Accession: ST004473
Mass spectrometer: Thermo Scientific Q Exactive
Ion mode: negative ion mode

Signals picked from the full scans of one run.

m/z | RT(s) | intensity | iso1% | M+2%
96.939 | 971 | 6.0e5 | - | -
97.005 | 971 | 2.3e5 | - | -
197.895 | 971 | 2.0e5 | - | -
97.000 | 972 | 7.9e5 | - | -
96.961 | 972 | 1.0e6 | - | -
96.939 | 973 | 8.0e5 | - | -
97.006 | 973 | 2.5e5 | - | -
96.932 | 973 | 2.2e5 | - | -
96.939 | 974 | 7.4e5 | - | -
96.939 | 975 | 7.6e5 | - | -
97.000 | 976 | 7.8e5 | - | -
96.939 | 976 | 7.1e5 | - | -
96.939 | 977 | 7.5e5 | - | -
97.000 | 978 | 7.5e5 | - | -
97.007 | 979 | 2.2e5 | - | -
96.940 | 980 | 6.7e5 | - | -
97.000 | 981 | 7.2e5 | - | -
143.108 | 982 | 3.1e5 | - | -
96.933 | 982 | 2.2e5 | - | -
96.939 | 983 | 7.1e5 | - | -
96.940 | 984 | 6.3e5 | - | -
222.135 | 985 | 3.7e5 | - | -
96.938 | 985 | 3.3e5 | - | -
97.000 | 985 | 6.8e5 | - | -
129.056 | 987 | 6.5e5 | - | -
96.940 | 987 | 5.9e5 | - | -
314.881 | 987 | 2.4e5 | - | -
97.006 | 987 | 2.1e5 | - | -
254.913 | 988 | 8.0e5 | - | -
96.961 | 988 | 9.9e5 | - | -
101.024 | 988 | 4.8e5 | - | -
96.940 | 990 | 6.3e5 | - | -
96.933 | 991 | 2.1e5 | - | -
96.939 | 995 | 5.9e5 | - | -
134.895 | 998 | 1.7e6 | - | -
136.892 | 998 | 5.1e5 | - | -
98.967 | 998 | 4.7e5 | - | -
132.946 | 998 | 3.2e5 | - | -
97.000 | 999 | 5.7e5 | - | -
274.873 | 999 | 3.1e5 | - | -
195.906 | 999 | 2.3e5 | - | -
97.001 | 1000 | 4.9e5 | - | -
120.038 | 1000 | 6.0e5 | - | -
96.939 | 1000 | 5.5e5 | - | -
156.998 | 1004 | 4.9e5 | - | -
96.999 | 1004 | 4.1e5 | - | -
76.970 | 1005 | 3.4e5 | - | -
252.924 | 1006 | 2.9e5 | - | -
143.108 | 1006 | 3.1e5 | 11 | -
294.994 | 1006 | 1.9e5 | - | -
194.906 | 1007 | 1.4e6 | - | -
270.003 | 1007 | 2.9e5 | - | -
272.884 | 1007 | 2.8e5 | - | -
120.035 | 1008 | 4.4e5 | - | -
97.000 | 1008 | 5.0e5 | - | -
96.939 | 1008 | 5.2e5 | - | -
96.938 | 1010 | 4.6e5 | - | -
141.070 | 1010 | 3.5e5 | - | -
95.980 | 1011 | 4.0e5 | - | -
235.954 | 1011 | 3.8e5 | - | -
156.001 | 1012 | 6.9e5 | - | -
140.963 | 1012 | 4.2e5 | - | -
76.970 | 1012 | 3.0e5 | - | -
96.939 | 1012 | 4.7e5 | - | -
100.986 | 1012 | 3.4e5 | - | -
122.033 | 1013 | 2.6e5 | 15 | -
83.025 | 1013 | 3.8e5 | - | -
83.025 | 1014 | 3.2e5 | - | -
136.991 | 1014 | 2.4e5 | - | -
100.986 | 1014 | 5.6e5 | - | -
140.966 | 1014 | 3.9e5 | - | -
156.005 | 1014 | 3.3e5 | - | -
96.939 | 1015 | 4.2e5 | - | -
96.999 | 1015 | 3.4e5 | - | -
114.980 | 1015 | 2.0e5 | - | -
76.970 | 1015 | 2.6e5 | - | -
158.970 | 1015 | 2.6e5 | - | -
87.009 | 1016 | 5.2e5 | - | -
100.986 | 1016 | 7.3e5 | - | -
228.932 | 1017 | 2.6e5 | - | -
134.973 | 1017 | 2.1e5 | - | -
140.953 | 1017 | 1.2e6 | - | -
116.973 | 1017 | 6.6e5 | - | -
188.939 | 1017 | 2.7e5 | - | -
156.928 | 1017 | 2.3e5 | - | -
96.939 | 1017 | 3.6e5 | - | -
121.031 | 1018 | 1.6e6 | - | -
75.009 | 1018 | 1.0e6 | - | -
106.041 | 1018 | 9.9e5 | - | -
220.945 | 1018 | 6.5e5 | - | -
162.960 | 1018 | 7.1e5 | - | -
240.947 | 1018 | 2.9e5 | - | -
176.984 | 1018 | 1.7e6 | - | -
298.932 | 1018 | 7.8e5 | 5 | -
144.975 | 1018 | 5.1e5 | - | -
74.024 | 1018 | 2.6e5 | - | -
140.952 | 1019 | 1.3e6 | - | -
270.943 | 1019 | 1.0e6 | - | -
196.983 | 1019 | 5.7e5 | - | -
276.950 | 1019 | 4.4e5 | - | -
